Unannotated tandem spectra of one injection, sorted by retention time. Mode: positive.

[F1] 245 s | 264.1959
93.070|1% 98.097|8% 105.070|1% 107.086|8% 121.101|24% 123.117|4% 124.112|11% 147.080|1% 149.096|7% 157.086|1% 167.107|7% 218.117|1% 220.206|4% 232.097|2% 246.075|1% 246.112|2% 246.185|1% 264.196|100%

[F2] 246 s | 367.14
159.080|33% 173.096|42% 201.091|37% 215.107|45% 243.101|49% 257.116|38% 271.098|34% 285.113|48% 289.112|35% 303.124|70% 321.135|45% 331.119|55% 335.124|75% 335.161|39% 349.133|84% 349.174|47% 350.125|40% 367.146|100%

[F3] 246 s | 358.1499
203.106|23% 217.087|27% 231.102|25% 245.081|23% 249.112|25% 259.096|27% 259.133|23% 263.091|21% 277.107|59% 277.143|29% 287.128|20% 295.118|54% 305.102|47% 305.138|36% 323.113|100% 323.149|46% 326.123|27% 341.124|62%

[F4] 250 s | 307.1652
119.086|3% 145.102|2% 161.097|2% 173.096|3% 178.086|2% 215.106|3% 229.136|7% 243.137|3% 247.107|3% 257.129|4% 261.161|7% 265.119|3% 271.134|4% 275.103|2% 275.139|12% 289.118|5% 289.154|76% 307.165|100%

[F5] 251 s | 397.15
241.122|40% 245.117|39% 255.102|51% 273.113|49% 274.108|46% 287.129|40% 301.108|51% 315.123|63% 319.122|43% 330.097|40% 333.135|69% 348.108|85% 351.147|40% 361.130|63% 365.132|51% 379.141|90% 380.135|51% 397.151|100%

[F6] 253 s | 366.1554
214.087|4% 242.081|10% 256.096|4% 258.113|4% 260.092|3% 274.108|43% 284.090|5% 288.123|23% 302.101|16% 316.118|57% 320.151|4% 330.135|3% 331.116|3% 334.129|73% 348.145|12% 348.182|5% 349.138|22% 366.155|100%

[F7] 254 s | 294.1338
124.076|5% 138.092|14% 139.039|10% 150.092|53% 188.106|5% 202.123|10% 216.102|4% 220.097|5% 223.134|6% 230.118|15% 234.112|10% 248.128|11% 258.113|58% 262.106|8% 276.091|5% 276.123|100% 276.156|8% 294.133|41%

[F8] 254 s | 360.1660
97.029|42% 177.091|32% 219.102|42% 233.118|32% 247.097|45% 261.113|54% 265.108|45% 279.123|62% 289.108|30% 293.103|36% 297.098|29% 297.134|54% 307.118|91% 307.154|27% 311.112|29% 325.092|32% 325.129|100% 343.139|51%

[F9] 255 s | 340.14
162.091|19% 166.123|13% 206.082|27% 248.092|73% 262.108|10% 266.103|100% 276.124|9% 280.118|17% 287.128|6% 290.102|8% 305.102|7% 305.139|10% 308.113|26% 322.129|15% 322.166|8% 323.113|6% 323.152|12% 340.140|34%

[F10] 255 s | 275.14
94.065|6% 122.060|40% 133.101|9% 136.076|11% 137.060|5% 145.101|5% 147.117|6% 159.117|15% 161.096|17% 187.112|13% 188.107|24% 190.123|15% 202.123|13% 204.139|38% 230.118|66% 232.134|17% 258.113|4% 275.139|100%

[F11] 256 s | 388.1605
87.044|100% 89.060|10% 113.060|8% 131.070|25% 175.097|7% 219.124|12% 261.112|6% 275.092|6% 289.108|8% 293.103|6% 307.119|13% 317.140|6% 325.128|8% 335.113|11% 335.150|10% 353.124|18% 353.161|5% 371.131|7%

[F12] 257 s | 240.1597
79.055|10% 81.070|7% 94.065|16% 96.081|22% 105.070|8% 108.081|7% 126.091|14% 145.101|21% 152.107|9% 159.117|12% 176.144|16% 180.138|8% 186.128|8% 187.112|8% 204.139|100% 222.117|8% 222.149|83% 240.160|20%

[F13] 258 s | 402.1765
215.107|31% 243.101|30% 261.113|29% 275.127|30% 289.107|44% 303.123|52% 307.118|41% 321.097|29% 321.134|60% 331.118|34% 335.113|29% 339.107|27% 339.145|46% 349.129|75% 353.124|25% 367.102|31% 367.139|100% 385.152|32%

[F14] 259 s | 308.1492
188.107|2% 190.086|1% 202.086|1% 202.123|3% 214.123|1% 215.094|1% 216.102|1% 230.118|29% 234.113|1% 244.097|1% 248.129|2% 258.112|6% 262.144|11% 276.123|13% 290.139|100% 308.149|67%

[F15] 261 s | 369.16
147.080|55% 173.096|63% 189.091|58% 201.092|58% 203.107|60% 227.109|61% 231.102|56% 245.118|67% 259.134|58% 287.128|87% 305.103|55% 305.139|93% 315.123|55% 333.134|97% 337.139|76% 351.147|100% 352.143|73% 369.157|85%

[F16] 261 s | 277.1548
120.081|13% 121.065|4% 129.053|3% 130.086|33% 147.117|7% 148.076|4% 157.076|8% 161.096|4% 161.133|7% 176.143|3% 189.128|7% 190.123|20% 204.139|15% 217.098|3% 232.134|99% 245.057|4% 245.129|4% 277.155|100%

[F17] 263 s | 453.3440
79.055|1% 96.081|12% 113.107|7% 114.092|33% 115.076|1% 208.181|3% 209.165|40% 210.149|1% 226.192|11% 227.176|6% 228.160|10% 321.265|2% 322.249|40% 339.276|4% 340.260|6% 341.244|1% 435.334|73% 453.344|100%

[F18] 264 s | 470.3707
96.081|6% 113.108|3% 114.092|15% 209.165|19% 226.192|5% 228.160|5% 322.249|23% 340.260|3% 357.134|3% 371.150|5% 375.146|3% 389.166|4% 417.159|5% 435.125|5% 435.176|6% 435.334|50% 447.348|3% 453.344|100%

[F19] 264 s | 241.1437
85.029|16% 101.023|84% 107.086|12% 109.065|11% 121.065|10% 121.101|13% 123.081|7% 123.117|35% 125.096|8% 139.112|9% 149.060|5% 163.076|5% 165.091|19% 167.070|8% 181.086|6% 205.123|6% 223.133|100% 241.144|41%

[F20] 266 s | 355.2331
81.070|19% 83.086|4% 87.044|22% 89.060|100% 99.081|61% 107.070|9% 133.086|81% 143.107|6% 151.097|10% 187.134|14% 203.107|4% 231.160|5% 273.113|4% 291.124|4% 320.116|4% 337.126|4% 337.221|4% 355.234|22%

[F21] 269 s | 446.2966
89.060|58% 103.076|67% 319.118|59% 329.138|53% 333.134|64% 347.115|68% 347.150|81% 351.110|62% 351.145|52% 365.121|90% 365.163|55% 375.146|58% 379.142|55% 383.131|66% 393.110|81% 393.161|93% 411.119|100% 411.168|69%

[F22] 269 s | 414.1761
99.044|20% 245.118|22% 273.113|32% 287.128|36% 301.107|33% 305.139|22% 315.123|34% 319.118|29% 333.134|57% 337.129|23% 343.118|24% 347.114|23% 351.145|46% 361.128|65% 361.166|33% 365.125|21% 379.139|100% 397.149|51%

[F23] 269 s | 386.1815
117.055|30% 231.102|24% 245.118|27% 259.133|28% 273.113|33% 287.128|50% 291.123|30% 305.102|29% 305.138|57% 315.123|35% 323.113|38% 323.149|37% 333.096|22% 333.134|80% 351.107|57% 351.145|100% 369.118|33% 369.155|54%

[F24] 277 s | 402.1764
201.091|25% 233.117|24% 243.102|29% 261.112|32% 275.128|30% 289.107|44% 303.122|40% 307.118|41% 317.102|24% 321.134|69% 325.128|23% 331.117|25% 335.113|36% 339.144|39% 349.129|70% 353.124|37% 367.139|100% 385.151|31%

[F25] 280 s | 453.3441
83.086|2% 100.112|29% 111.044|2% 127.087|2% 128.071|3% 139.087|4% 140.071|2% 182.154|9% 209.165|30% 210.149|26% 226.192|11% 227.176|2% 228.160|2% 326.280|5% 336.228|10% 417.323|2% 435.334|36% 453.344|100%

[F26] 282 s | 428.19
269.117|35% 273.112|30% 287.128|40% 301.107|33% 301.144|30% 315.123|34% 329.138|59% 333.134|43% 347.113|34% 347.150|64% 357.133|31% 361.128|30% 365.123|30% 365.161|53% 375.145|69% 393.116|53% 393.155|100% 411.174|39%

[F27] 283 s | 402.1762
233.117|26% 243.102|30% 261.113|32% 271.097|25% 275.128|29% 289.107|49% 303.123|50% 307.118|43% 321.133|61% 325.128|26% 331.117|25% 335.113|40% 339.144|44% 349.128|66% 349.166|32% 353.124|27% 367.139|100% 385.150|34%

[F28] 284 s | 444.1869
89.060|17% 99.044|100% 117.055|43% 133.086|14% 285.112|16% 303.123|16% 317.139|14% 331.117|19% 345.134|20% 349.129|22% 359.112|11% 363.144|27% 373.128|14% 377.123|13% 381.157|18% 391.137|31% 395.133|14% 409.149|43%

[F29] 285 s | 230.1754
84.081|2% 95.086|2% 112.112|29% 130.123|34% 174.113|100% 230.175|37%

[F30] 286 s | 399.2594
89.060|65% 109.065|61% 133.086|98% 173.096|73% 189.091|74% 203.107|75% 215.108|89% 229.122|74% 243.102|67% 257.118|79% 303.123|100% 317.139|92% 321.135|70% 335.150|74% 363.143|62% 364.146|93% 381.156|72% 382.154|75%

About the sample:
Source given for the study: environmental samples
Acquired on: Q Exactive
This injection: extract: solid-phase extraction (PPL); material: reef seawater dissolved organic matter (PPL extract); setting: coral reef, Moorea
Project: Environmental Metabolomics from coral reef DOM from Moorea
